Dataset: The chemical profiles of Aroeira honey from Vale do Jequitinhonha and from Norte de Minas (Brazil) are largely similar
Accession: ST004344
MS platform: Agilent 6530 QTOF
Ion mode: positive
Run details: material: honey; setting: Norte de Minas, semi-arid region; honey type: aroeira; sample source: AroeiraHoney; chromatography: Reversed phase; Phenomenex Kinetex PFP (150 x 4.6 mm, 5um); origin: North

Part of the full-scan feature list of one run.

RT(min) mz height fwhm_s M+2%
2.69 306.153 2.1e3 3 -
2.69 376.162 2.1e3 9 -
2.69 377.102 1.9e3 6 -
2.69 361.085 1.8e3 7 -
2.69 114.092 1.7e3 4 -
2.69 306.119 1.6e3 5 -
2.69 288.145 1.2e3 4 -
2.69 759.159 1.1e3 3 -
2.69 452.176 1.1e3 3 -
2.69 187.074 1.1e3 4 -
2.70 559.096 5.0e3 10 -
2.70 378.176 4.5e3 4 -
2.70 664.206 4.5e3 2 -
2.70 156.102 3.9e3 2 -
2.70 273.074 3.2e3 5 -
2.70 295.012 2.8e3 15 -
2.70 286.129 2.7e3 3 -
2.70 370.086 2.4e3 7 -
2.70 318.151 2.1e3 4 -
2.70 369.029 1.9e3 7 -
2.70 641.098 1.7e3 7 -
2.70 581.098 1.4e3 8 -
2.70 144.021 1.3e3 4 -
2.70 319.063 1.3e3 4 -
2.70 280.057 1.2e3 5 -
2.70 283.042 1.2e3 5 -
2.70 152.071 1.2e3 3 -
2.70 577.105 1.2e3 5 -
2.70 441.093 1.1e3 6 -
2.71 146.118 3.0e3 4 -
2.71 502.152 3.0e3 3 -
2.71 579.101 2.9e3 8 -
2.71 183.049 2.5e3 9 -
2.71 331.061 2.3e3 17 -
2.71 293.172 2.0e3 4 -
2.71 283.039 1.4e3 4 -
2.71 265.050 1.4e3 5 -
2.71 117.054 1.3e3 10 -
2.71 340.150 1.3e3 4 -
2.71 657.074 1.1e3 8 -
2.72 158.082 2.6e3 20 -
2.72 245.052 2.3e3 10 -
2.72 101.024 1.7e3 14 -
2.72 200.090 1.5e3 7 -
2.72 275.994 1.4e3 9 -
2.72 112.990 1.3e3 7 -
2.72 184.095 1.1e3 3 -
2.72 198.969 4.4e3 11 -
2.72 182.997 3.9e3 20 -
2.72 277.050 3.6e3 14 -
2.72 219.018 3.5e3 28 -
2.72 146.023 3.0e3 14 -
2.72 261.030 2.8e3 15 -
2.72 152.986 2.6e3 37 -
2.72 168.958 1.8e3 14 -
2.72 332.967 1.6e3 3 -
2.72 152.021 1.6e3 5 -
2.72 301.051 1.5e3 17 -
2.72 708.225 1.4e3 8 -
2.72 156.957 1.4e3 6 -
2.72 202.107 1.3e3 9 -
2.72 174.042 1.1e3 8 -
2.72 453.027 1.1e3 8 -
2.72 186.075 1.1e3 11 -
2.73 204.056 5.0e3 26 -
2.73 169.008 4.6e3 23 -
2.73 247.040 3.9e3 14 -
2.73 234.990 3.8e3 19 -
2.73 167.022 2.9e3 12 -
2.73 273.077 2.1e3 4 -
2.73 321.050 2.1e3 18 -
2.73 137.018 1.9e3 8 -
2.73 289.050 1.8e3 13 -
2.73 171.024 1.8e3 12 -
2.73 199.018 1.8e3 10 -
2.73 131.018 1.7e3 12 -
2.73 156.020 1.5e3 17 -
2.73 140.964 1.5e3 9 -
2.73 176.969 1.4e3 5 -
2.73 273.030 1.2e3 10 -
2.74 114.948 3.9e3 28 -
2.74 433.020 3.1e3 16 -
2.74 124.992 2.9e3 25 -
2.74 381.135 2.9e3 4 -
2.74 243.018 2.1e3 10 -
2.74 275.068 2.0e3 6 -
2.74 265.024 1.9e3 3 -
2.74 759.166 1.7e3 6 -
2.74 495.019 1.7e3 6 -
2.74 215.111 1.2e3 8 -
2.74 350.075 1.1e3 9 -
2.74 142.944 1.1e3 6 -
2.75 187.018 4.0e3 24 -
2.75 230.103 2.4e3 14 -
2.75 597.109 2.3e3 19 -
2.75 130.086 2.1e3 9 -
2.75 241.029 1.8e3 20 -
2.75 211.018 1.5e3 7 -
2.75 369.075 1.4e3 5 -
2.75 391.285 1.3e3 7 -
2.75 399.084 1.1e3 5 -
2.75 599.110 1.1e3 16 -
2.75 140.023 1.1e3 10 -
2.76 145.010 3.1e3 18 -
2.76 161.030 2.4e3 8 -
2.76 249.034 1.8e3 4 -
2.76 347.150 1.2e3 7 -
2.77 112.076 3.7e3 19 -
2.77 291.040 3.1e3 22 -
2.77 126.970 1.7e3 9 -
2.77 364.093 1.5e3 10 -
2.77 210.970 1.2e3 8 -
2.77 387.042 1.2e3 12 -
2.77 205.031 1.9e3 9 -
2.77 159.025 1.7e3 8 -
2.77 132.102 1.3e3 6 -
2.77 253.066 1.3e3 4 -
2.77 204.085 1.3e3 5 -
2.77 310.137 1.2e3 8 -
2.77 325.113 1.1e3 6 -
2.78 170.034 2.3e3 9 -
2.78 136.050 1.8e3 5 -
2.78 325.023 1.5e3 9 -
2.78 175.021 1.5e3 11 -
2.78 325.072 1.2e3 9 -
2.78 187.971 1.0e3 6 -
2.79 126.948 4.2e3 25 -
2.79 286.093 2.8e3 17 -
2.79 229.029 2.3e3 11 -
2.79 465.067 2.0e3 7 -
2.79 608.194 2.0e3 4 -
2.79 176.036 1.5e3 2 -
2.79 369.082 1.4e3 4 -
2.79 336.096 1.3e3 6 -
2.79 279.066 1.3e3 8 -
2.80 206.044 5.0e3 6 -
2.80 397.093 2.0e3 6 -
2.80 266.075 2.0e3 5 -
2.80 274.090 1.9e3 8 -
2.80 152.024 1.6e3 5 -
2.80 244.941 1.6e3 13 -
2.80 377.107 1.6e3 8 -
2.80 113.058 1.3e3 8 -
2.80 427.078 1.2e3 6 -
2.80 139.017 1.2e3 6 -
2.80 467.067 1.1e3 4 -
2.81 415.100 2.3e3 7 -
2.81 198.090 1.6e3 6 -
2.81 133.052 1.3e3 6 -
2.81 318.128 1.3e3 8 -
2.81 300.978 1.2e3 6 -
2.82 189.009 4.3e3 9 -
2.82 309.050 2.5e3 13 -
2.82 280.134 2.3e3 12 -
2.82 199.020 1.9e3 9 -
2.82 287.073 1.5e3 5 -
2.82 204.979 1.5e3 12 -
2.82 319.147 1.3e3 5 -
2.82 129.055 1.3e3 9 -
2.82 156.960 1.2e3 8 -
2.82 123.044 1.2e3 18 -
2.82 392.157 1.1e3 3 -
2.83 139.039 4.1e3 5 -
2.83 125.021 3.5e3 10 -
2.83 122.096 3.0e3 3 -
2.83 173.028 2.7e3 14 -
2.83 128.987 2.3e3 7 -
2.83 295.063 2.1e3 4 -
2.83 101.008 1.9e3 13 -
2.83 390.137 1.8e3 5 -
2.83 302.144 1.8e3 8 -
2.83 264.999 1.8e3 4 -
2.83 149.060 1.6e3 6 -
2.83 296.576 1.6e3 5 -
2.83 274.132 1.6e3 19 -
2.83 290.096 1.4e3 5 -
2.83 411.094 1.4e3 11 -
2.83 350.113 1.2e3 17 -
2.83 627.121 1.1e3 6 -
2.83 112.995 1.1e3 3 -
2.83 125.071 4.5e3 8 -
2.83 110.048 3.1e3 12 -
2.83 307.062 2.7e3 10 -
2.83 161.027 2.5e3 6 -
2.83 230.056 2.1e3 5 -
2.83 422.165 2.0e3 17 -
2.83 577.151 1.3e3 6 -
2.83 116.044 1.2e3 4 -
2.83 144.021 1.1e3 4 -
2.84 116.012 1.2e3 8 -
2.84 265.051 1.2e3 6 -
2.84 369.032 1.1e3 8 -
2.84 215.017 1.1e3 10 -
2.85 198.112 2.8e3 12 -
2.85 204.085 1.2e3 4 -
2.85 303.071 1.2e3 8 -
2.85 185.007 1.1e3 7 -
2.86 348.099 4.1e3 16 -
2.86 319.063 1.6e3 9 -
2.86 479.048 1.6e3 14 -
2.87 393.100 2.3e3 25 -
2.87 276.143 1.9e3 8 -
2.87 159.021 1.7e3 9 -
2.87 335.132 1.2e3 8 -
2.87 417.049 1.1e3 13 -
2.88 124.039 2.6e3 8 -
2.88 304.102 1.3e3 13 -
2.88 283.038 1.3e3 7 -
2.88 127.074 1.2e3 12 -
2.88 557.151 1.2e3 13 -
2.88 360.157 2.8e3 12 -
2.88 437.125 1.8e3 12 -
2.88 114.997 1.8e3 21 -
2.88 137.018 1.6e3 11 -
2.88 120.056 1.6e3 8 -
2.88 212.055 1.2e3 7 -
2.88 368.113 1.2e3 5 -
2.88 453.033 1.1e3 4 -
2.89 126.969 1.6e3 16 -
2.89 205.030 1.5e3 6 -
2.89 272.570 1.5e3 3 -
2.89 171.025 1.4e3 4 -
2.89 176.967 1.3e3 16 -
2.90 497.057 3.2e3 17 -
2.90 332.967 2.0e3 14 -
2.90 290.095 1.4e3 14 -
2.90 441.180 1.4e3 19 -
2.90 112.956 1.0e3 6 -
2.91 381.144 3.7e3 135 -
2.91 451.031 2.8e3 19 -
2.91 272.965 2.1e3 20 -
2.91 289.050 1.3e3 4 -
2.91 211.020 1.3e3 12 -
2.91 144.021 1.2e3 4 -
2.91 188.968 1.0e3 8 -
2.92 307.011 2.4e3 5 -
2.92 301.016 1.7e3 21 -
2.92 149.060 1.3e3 4 -
2.92 445.090 1.3e3 10 -
2.92 185.002 1.2e3 5 -
2.92 453.029 1.1e3 4 -
2.93 437.056 3.0e3 23 -
2.93 313.101 2.4e3 6 -
2.93 143.081 1.6e3 6 -
2.93 417.050 1.4e3 11 -
2.93 109.046 1.9e3 5 -
2.93 333.079 1.6e3 4 -
2.93 247.081 1.3e3 5 -
2.93 130.050 1.3e3 8 -
2.93 196.953 1.1e3 3 -
2.93 174.991 1.1e3 3 -
2.94 279.040 2.7e3 27 -
2.94 399.082 1.3e3 14 -
2.94 125.022 1.3e3 5 -
2.95 296.125 4.3e3 9 -
2.95 274.093 2.0e3 9 -
2.95 200.093 1.6e3 10 -
2.95 111.055 1.5e3 4 -
2.95 180.066 1.3e3 3 -
2.95 142.994 1.3e3 22 -
2.95 136.077 1.3e3 4 -
2.96 185.041 3.0e3 13 -
2.96 259.081 2.2e3 13 -
2.96 252.955 1.7e3 36 -
2.96 183.024 1.4e3 7 -
2.96 310.089 1.4e3 6 -
2.96 423.114 1.3e3 3 -
2.96 152.025 1.3e3 9 -
2.96 234.146 1.2e3 9 -
2.96 398.202 1.2e3 7 -
2.97 232.130 2.8e3 7 -
2.97 288.109 2.5e3 7 -
2.97 205.060 1.6e3 7 -
2.97 159.023 1.5e3 17 -
2.97 322.149 1.4e3 9 -
2.97 287.123 1.2e3 5 -
2.98 297.238 2.5e3 4 -
2.98 154.087 2.3e3 9 -
2.98 255.269 1.8e3 4 -
2.98 109.944 1.5e3 3 -
2.98 179.068 1.4e3 3 -
2.98 105.070 1.2e3 3 -
2.98 353.304 1.2e3 7 -
2.98 160.097 1.2e3 6 -
2.98 175.018 1.1e3 13 -
2.99 121.029 4.8e3 3 -
2.99 247.079 2.6e3 4 -
2.99 297.242 2.2e3 5 -
2.99 273.183 2.1e3 4 -
2.99 329.172 1.9e3 7 -
2.99 351.069 1.3e3 5 -
2.99 145.008 2.5e3 8 -
2.99 161.060 2.1e3 9 -
2.99 167.027 2.1e3 15 -
2.99 279.160 2.1e3 4 -
2.99 158.117 1.6e3 7 -
2.99 379.180 1.3e3 10 -
2.99 233.031 1.2e3 6 -
2.99 261.032 1.2e3 8 -
3.00 150.077 2.1e3 6 -
3.00 112.956 1.1e3 5 -
3.01 318.125 2.5e3 6 -
3.01 180.975 1.7e3 6 -
3.01 333.114 1.5e3 5 -
3.02 130.993 2.3e3 25 -
3.02 247.041 1.5e3 9 -
3.02 465.122 1.2e3 17 -
3.02 369.028 1.2e3 5 -
3.02 213.085 1.1e3 4 -
3.03 140.986 2.5e3 31 -
3.03 274.138 2.1e3 10 -
3.03 272.966 1.6e3 13 -
3.03 130.098 1.1e3 3 -
3.04 302.085 1.7e3 5 -
3.04 287.074 1.3e3 8 -
3.04 276.077 1.1e3 4 -
3.05 146.090 4.7e3 4 -
3.05 144.066 4.0e3 5 -
3.05 254.995 2.0e3 33 -
3.05 289.051 1.1e3 8 -
3.06 212.925 1.4e3 22 -
3.06 290.158 1.2e3 8 -
3.06 318.153 1.1e3 9 -
3.07 261.095 3.4e3 8 -
3.07 113.964 1.9e3 55 -
3.07 111.044 1.8e3 15 -
3.07 125.021 1.6e3 3 -
3.07 249.043 1.4e3 10 -
3.08 377.104 1.9e3 4 -
3.08 259.086 1.1e3 4 -
3.08 129.003 1.1e3 6 -
3.09 433.019 1.5e3 8 -
3.09 140.962 1.4e3 24 -
3.09 288.104 1.2e3 4 -
3.10 205.061 1.2e3 4 -
3.10 207.029 1.1e3 9 -
3.10 316.994 3.3e3 32 -
3.10 314.085 1.3e3 4 -
3.11 298.115 3.3e3 10 -
3.11 198.112 2.6e3 10 -
3.11 109.051 2.3e3 4 -
3.11 146.082 2.3e3 12 -
3.11 156.102 1.5e3 5 -
3.11 113.024 1.4e3 6 -
3.11 437.127 1.3e3 7 -
3.11 174.115 1.1e3 4 -
3.12 245.121 1.8e3 10 -
3.12 128.108 1.5e3 3 -
3.12 239.016 1.3e3 20 -
3.12 246.070 1.2e3 4 -
3.12 114.091 1.1e3 13 -
3.12 178.072 1.1e3 4 -
3.12 241.026 1.1e3 17 -
3.13 122.096 2.5e3 3 -
3.13 465.126 1.5e3 8 -
3.13 109.944 1.3e3 5 -
3.13 122.966 1.3e3 3 -
3.13 109.103 1.2e3 5 -
3.14 201.006 1.7e3 17 -
3.14 167.031 1.5e3 8 -
3.15 242.064 1.9e3 4 -
3.15 331.101 1.7e3 7 -
3.15 170.081 1.5e3 4 -
3.15 242.102 1.4e3 11 -
3.15 160.098 1.3e3 8 -
3.15 141.958 1.1e3 9 -
3.16 144.981 1.7e3 19 -
3.16 155.018 1.4e3 4 -
3.17 161.067 2.7e3 6 -
3.17 415.072 1.1e3 6 -
3.17 133.928 1.1e3 15 -
3.18 265.024 4.0e3 32 -
3.18 303.119 1.9e3 4 -
3.18 124.059 1.1e3 5 -
3.19 236.149 2.8e3 8 -
3.19 329.171 1.4e3 11 -
3.19 437.123 1.1e3 6 -
3.20 161.064 2.4e3 10 -
3.20 122.970 1.3e3 4 -
3.21 152.071 4.4e3 6 -
3.21 394.170 1.5e3 7 -
3.21 305.120 1.2e3 3 -
3.21 112.995 1.1e3 8 -
3.22 141.005 1.1e3 3 -
3.23 232.133 3.5e3 16 -
3.23 244.942 1.8e3 26 -
3.23 287.075 1.2e3 7 -
3.23 219.050 1.1e3 10 -
3.23 196.952 1.1e3 13 -
3.24 179.071 1.4e3 11 -
3.24 142.993 1.3e3 15 -
3.24 185.041 1.3e3 8 -
3.24 125.022 1.0e3 6 -
3.25 174.990 1.5e3 18 -
3.25 102.946 1.1e3 14 -
3.25 360.162 1.1e3 4 -
3.25 283.005 1.1e3 16 -
3.25 441.801 1.1e3 16 -
3.26 246.133 2.6e3 12 -
3.26 189.011 1.2e3 6 -
